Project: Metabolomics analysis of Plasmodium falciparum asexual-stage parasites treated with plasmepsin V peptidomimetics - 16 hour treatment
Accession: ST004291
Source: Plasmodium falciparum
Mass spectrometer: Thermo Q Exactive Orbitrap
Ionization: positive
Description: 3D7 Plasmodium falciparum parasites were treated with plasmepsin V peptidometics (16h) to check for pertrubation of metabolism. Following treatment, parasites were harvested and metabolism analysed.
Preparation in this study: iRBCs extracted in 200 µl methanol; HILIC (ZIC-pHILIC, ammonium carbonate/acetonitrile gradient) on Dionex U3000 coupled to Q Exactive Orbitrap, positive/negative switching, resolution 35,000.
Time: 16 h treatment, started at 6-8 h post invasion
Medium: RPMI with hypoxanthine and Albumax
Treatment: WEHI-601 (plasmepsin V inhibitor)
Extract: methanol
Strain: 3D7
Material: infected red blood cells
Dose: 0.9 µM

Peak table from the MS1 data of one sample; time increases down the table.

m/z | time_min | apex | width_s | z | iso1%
128.938 | 3.33 | 6.1e4 | 7 | - | -
340.192 | 3.33 | 5.7e4 | 4 | 2 | 39
128.972 | 3.33 | 5.3e4 | 7 | - | -
948.767 | 3.33 | 5.1e4 | 13 | - | -
1011.266 | 3.33 | 4.7e4 | 12 | - | -
227.139 | 3.33 | 4.3e4 | 7 | - | -
1053.759 | 3.33 | 4.2e4 | 10 | - | -
874.301 | 3.33 | 3.9e4 | 10 | - | -
633.347 | 3.33 | 3.7e4 | 5 | - | -
342.265 | 3.34 | 3.9e4 | 13 | - | -
581.837 | 3.34 | 3.9e4 | 22 | - | -
466.843 | 3.36 | 5.6e4 | 17 | - | -
622.357 | 3.36 | 4.4e4 | 9 | - | -
163.075 | 3.36 | 4.3e4 | 5 | - | -
373.232 | 3.37 | 5.8e4 | 43 | - | -
199.169 | 3.37 | 4.5e4 | 23 | - | -
780.801 | 3.37 | 4.2e4 | 14 | - | -
969.273 | 3.37 | 4.0e4 | 18 | 2 | 122
779.830 | 3.37 | 3.7e4 | 9 | - | -
696.818 | 3.39 | 5.9e4 | 11 | - | -
633.848 | 3.39 | 5.9e4 | 8 | - | -
801.812 | 3.39 | 5.6e4 | 23 | - | -
723.473 | 3.39 | 4.6e4 | 22 | - | -
453.277 | 3.41 | 5.3e4 | 18 | - | -
227.152 | 3.41 | 4.4e4 | 15 | - | -
1200.712 | 3.41 | 4.1e4 | 8 | - | -
917.767 | 3.41 | 3.6e4 | 8 | - | -
475.873 | 3.42 | 3.9e4 | 4 | - | -
349.265 | 3.42 | 3.7e4 | 9 | - | -
185.042 | 3.44 | 3.8e4 | 4 | - | -
128.970 | 3.45 | 3.9e4 | 7 | - | -
815.693 | 3.49 | 5.5e4 | 11 | - | -
92.948 | 3.50 | 6.2e4 | 4 | - | -
239.139 | 3.50 | 5.2e4 | 16 | - | -
984.451 | 3.52 | 1.3e5 | 10 | - | -
193.095 | 3.52 | 4.9e4 | 5 | - | -
213.098 | 3.53 | 1.6e5 | 13 | - | -
918.478 | 3.53 | 8.8e4 | 9 | 1 | 67
817.496 | 3.53 | 7.4e4 | 8 | - | -
962.470 | 3.55 | 2.0e5 | 10 | 1 | 49
902.486 | 3.55 | 1.9e5 | 12 | - | -
331.755 | 3.55 | 7.7e4 | 7 | - | -
821.524 | 3.56 | 1.7e5 | 10 | - | -
625.511 | 3.56 | 1.6e5 | 6 | - | -
818.586 | 3.56 | 1.2e5 | 12 | - | -
1054.799 | 3.56 | 1.1e5 | 13 | - | -
92.836 | 3.56 | 1.1e5 | 7 | - | -
214.091 | 3.56 | 1.1e5 | 15 | - | -
986.466 | 3.56 | 1.0e5 | 8 | 1 | 62
988.482 | 3.56 | 8.9e4 | 12 | - | -
1034.746 | 3.56 | 5.9e4 | 4 | - | -
828.474 | 3.56 | 5.9e4 | 9 | - | -
95.391 | 3.56 | 5.0e4 | 8 | - | -
797.526 | 3.58 | 3.9e5 | 12 | - | -
771.511 | 3.58 | 3.8e5 | 10 | - | -
793.494 | 3.58 | 2.1e5 | 11 | - | -
748.501 | 3.58 | 1.3e5 | 7 | - | -
843.586 | 3.58 | 1.2e5 | 9 | - | -
823.535 | 3.58 | 1.0e5 | 7 | - | -
845.526 | 3.58 | 1.0e5 | 7 | - | -
780.513 | 3.58 | 9.7e4 | 5 | - | -
890.500 | 3.58 | 9.5e4 | 9 | - | -
846.524 | 3.58 | 9.1e4 | 8 | - | -
745.477 | 3.58 | 8.7e4 | 11 | - | -
602.523 | 3.58 | 8.4e4 | 11 | - | -
843.507 | 3.58 | 8.1e4 | 8 | - | -
1005.788 | 3.58 | 8.0e4 | 8 | - | -
95.167 | 3.58 | 7.6e4 | 9 | - | -
960.453 | 3.58 | 6.9e4 | 6 | - | -
90.169 | 3.58 | 3.6e4 | 5 | - | -
854.488 | 3.59 | 2.9e5 | 12 | 1 | 50
883.523 | 3.59 | 2.7e5 | 12 | - | -
796.512 | 3.59 | 2.4e5 | 11 | - | -
627.530 | 3.59 | 2.4e5 | 12 | - | -
904.500 | 3.59 | 2.1e5 | 15 | 1 | 67
795.510 | 3.59 | 2.0e5 | 11 | - | -
769.490 | 3.59 | 1.6e5 | 8 | - | -
598.485 | 3.59 | 1.5e5 | 6 | - | -
640.396 | 3.59 | 1.4e5 | 9 | - | -
723.491 | 3.59 | 1.1e5 | 13 | - | -
931.522 | 3.59 | 1.0e5 | 10 | - | -
876.471 | 3.59 | 9.9e4 | 9 | 1 | 83
93.397 | 3.59 | 9.6e4 | 9 | - | -
666.451 | 3.59 | 8.5e4 | 7 | - | -
88.063 | 3.59 | 7.6e4 | 7 | - | -
841.496 | 3.59 | 7.5e4 | 9 | - | -
870.524 | 3.59 | 7.5e4 | 5 | - | -
626.421 | 3.59 | 6.4e4 | 6 | - | -
576.504 | 3.59 | 5.7e4 | 9 | - | -
92.722 | 3.59 | 5.6e4 | 8 | - | -
799.537 | 3.61 | 3.9e5 | 10 | 1 | 51
884.532 | 3.61 | 2.5e5 | 13 | - | -
1028.786 | 3.61 | 2.4e5 | 10 | 1 | 64
765.544 | 3.61 | 2.4e5 | 7 | - | -
714.505 | 3.61 | 2.3e5 | 13 | - | -
819.512 | 3.61 | 1.9e5 | 9 | - | -
830.492 | 3.61 | 1.8e5 | 10 | 1 | 53
624.501 | 3.61 | 1.6e5 | 8 | - | -
92.836 | 3.61 | 1.3e5 | 5 | - | -
1026.769 | 3.61 | 1.3e5 | 10 | 1 | 38
